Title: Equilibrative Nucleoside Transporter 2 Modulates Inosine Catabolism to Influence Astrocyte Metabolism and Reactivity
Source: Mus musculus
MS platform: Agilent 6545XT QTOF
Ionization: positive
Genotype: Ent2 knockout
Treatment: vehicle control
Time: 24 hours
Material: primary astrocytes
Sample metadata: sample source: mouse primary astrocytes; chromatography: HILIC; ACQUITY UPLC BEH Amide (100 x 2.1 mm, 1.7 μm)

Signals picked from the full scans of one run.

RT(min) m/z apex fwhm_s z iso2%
7.64 715.499 1.1e3 4 - -
7.64 713.648 1.1e3 4 - -
7.64 735.928 1.1e3 4 - -
7.64 715.214 8.0e2 3 - -
7.64 834.247 7.4e2 4 3 -
7.64 725.075 6.3e2 3 - -
7.64 735.641 6.0e2 3 - -
7.64 626.940 5.8e2 3 - -
7.64 844.915 5.6e2 3 3 -
7.64 852.256 4.7e2 3 - -
7.64 736.502 4.2e2 3 - -
7.64 1022.707 3.8e2 3 - -
7.64 871.744 3.7e2 4 - -
7.64 552.395 3.7e2 3 - -
7.64 876.078 3.1e2 2 - -
7.64 1071.467 2.9e2 2 - -
7.65 835.250 6.8e2 4 3 -
7.65 724.360 5.0e2 4 - -
7.65 745.644 4.9e2 3 - -
7.65 425.362 3.3e2 12 - -
7.65 716.215 7.9e2 5 - -
7.65 624.570 5.4e2 4 - -
7.65 952.297 3.2e2 4 - -
7.65 857.268 3.1e2 6 - -
7.67 182.081 3.6e2 9 - -
7.67 137.096 3.3e2 5 - -
7.69 156.961 3.3e2 12 - -
7.69 1071.585 2.6e2 5 - -
7.70 73.085 5.0e2 58 - -
7.70 130.142 4.2e2 45 - -
7.70 84.045 4.1e2 32 - -
7.70 212.095 3.8e2 12 - -
7.71 147.169 3.6e2 19 - -
7.71 183.101 2.7e2 5 - -
7.72 111.080 5.6e2 24 - -
7.72 165.054 3.3e2 4 - -
7.73 125.071 3.6e2 16 - -
7.73 152.070 3.6e2 2 - -
7.74 712.506 1.4e3 4 - -
7.74 830.754 1.3e3 3 - -
